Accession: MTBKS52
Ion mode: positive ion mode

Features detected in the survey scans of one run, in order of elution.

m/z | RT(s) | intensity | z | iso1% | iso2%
522.459 | 1042 | 5.4e1 | - | - | -
182.189 | 1042 | 3.2e1 | - | - | -
503.383 | 1042 | 1.6e1 | - | - | -
644.555 | 1042 | 7.4e1 | - | - | -
619.535 | 1042 | 7.2e1 | - | - | -
600.495 | 1042 | 6.2e1 | - | - | -
637.591 | 1042 | 6.1e1 | - | - | -
430.883 | 1042 | 5.6e1 | - | - | -
304.958 | 1042 | 3.0e1 | - | - | -
772.599 | 1042 | 1.9e1 | - | - | -
217.104 | 1042 | 1.4e1 | - | - | -
602.518 | 1043 | 7.5e1 | - | - | -
672.576 | 1043 | 7.3e1 | - | - | -
616.517 | 1043 | 7.1e1 | - | - | -
561.469 | 1043 | 4.2e1 | - | - | -
549.473 | 1043 | 3.9e1 | - | - | -
520.441 | 1043 | 3.6e1 | - | - | -
653.508 | 1043 | 2.9e1 | - | - | -
537.879 | 1043 | 2.4e1 | - | - | -
527.505 | 1043 | 2.2e1 | - | - | -
543.408 | 1043 | 1.8e1 | - | - | -
602.506 | 1043 | 7.7e1 | - | - | -
609.553 | 1043 | 7.3e1 | - | - | -
593.530 | 1043 | 6.9e1 | - | - | -
352.337 | 1043 | 6.4e1 | - | - | -
720.637 | 1043 | 5.5e1 | - | - | -
551.483 | 1043 | 5.1e1 | - | - | -
455.288 | 1043 | 3.6e1 | - | - | -
498.464 | 1043 | 2.8e1 | - | - | -
442.276 | 1043 | 2.5e1 | - | - | -
786.651 | 1043 | 1.7e1 | - | - | -
550.489 | 1044 | 8.1e1 | - | - | -
538.496 | 1044 | 8.0e1 | 1 | 37 | -
430.890 | 1044 | 6.3e1 | - | - | -
693.650 | 1044 | 4.1e1 | - | - | -
443.295 | 1044 | 3.8e1 | - | - | -
545.434 | 1044 | 3.0e1 | - | - | -
484.462 | 1044 | 2.6e1 | - | - | -
480.418 | 1044 | 2.3e1 | - | - | -
470.440 | 1044 | 1.5e1 | - | - | -
631.529 | 1044 | 7.1e1 | - | - | -
645.554 | 1044 | 6.5e1 | - | - | -
615.503 | 1044 | 5.2e1 | - | - | -
535.465 | 1044 | 3.8e1 | - | - | -
508.908 | 1044 | 1.4e1 | - | - | -
567.526 | 1045 | 5.2e1 | - | - | -
569.803 | 1045 | 1.5e1 | - | - | -
603.506 | 1045 | 6.4e1 | - | - | -
614.505 | 1045 | 6.0e1 | - | - | -
663.590 | 1045 | 5.2e1 | - | - | -
601.494 | 1045 | 5.1e1 | - | - | -
714.613 | 1045 | 5.0e1 | - | - | -
684.581 | 1045 | 4.8e1 | - | - | -
679.619 | 1045 | 4.6e1 | - | - | -
546.450 | 1045 | 3.7e1 | - | - | -
683.555 | 1045 | 3.5e1 | - | - | -
557.435 | 1045 | 2.7e1 | - | - | -
746.557 | 1045 | 1.7e1 | - | - | -
522.464 | 1046 | 4.6e1 | - | - | -
693.628 | 1046 | 3.0e1 | - | - | -
566.841 | 1046 | 2.7e1 | - | - | -
690.620 | 1046 | 8.0e1 | 1 | 53 | -
702.622 | 1046 | 5.5e1 | - | - | -
716.629 | 1046 | 5.4e1 | - | - | -
572.471 | 1046 | 4.6e1 | - | - | -
700.611 | 1046 | 4.3e1 | - | - | -
677.608 | 1046 | 4.1e1 | - | - | -
712.613 | 1046 | 3.8e1 | - | - | -
576.502 | 1047 | 7.8e1 | - | - | -
535.451 | 1047 | 3.7e1 | - | - | -
611.583 | 1047 | 3.7e1 | - | - | -
496.435 | 1047 | 3.3e1 | - | - | -
146.982 | 1047 | 3.0e1 | - | - | -
743.625 | 1047 | 2.1e1 | - | - | -
776.683 | 1047 | 1.9e1 | - | - | -
673.825 | 1047 | 1.7e1 | - | - | -
560.471 | 1047 | 5.4e1 | - | - | -
601.482 | 1047 | 5.1e1 | - | - | -
633.546 | 1048 | 7.6e1 | - | - | -
588.502 | 1048 | 6.7e1 | - | - | -
548.466 | 1048 | 6.3e1 | - | - | -
645.560 | 1048 | 4.5e1 | - | - | -
710.610 | 1048 | 4.3e1 | - | - | -
714.624 | 1048 | 3.8e1 | - | - | -
1022.540 | 1048 | 3.5e1 | - | - | -
726.597 | 1048 | 3.4e1 | - | - | -
762.658 | 1048 | 2.7e1 | - | - | -
521.438 | 1048 | 2.6e1 | - | - | -
1021.561 | 1048 | 6.1e1 | - | - | -
526.480 | 1048 | 5.4e1 | - | - | -
534.460 | 1048 | 4.8e1 | - | - | -
730.642 | 1048 | 4.5e1 | - | - | -
539.497 | 1048 | 3.9e1 | - | - | -
687.595 | 1048 | 3.8e1 | - | - | -
507.428 | 1048 | 2.5e1 | - | - | -
197.967 | 1048 | 1.9e1 | - | - | -
718.627 | 1049 | 6.2e1 | - | - | -
603.518 | 1049 | 5.6e1 | - | - | -
524.472 | 1049 | 5.6e1 | - | - | -
469.895 | 1049 | 4.2e1 | - | - | -
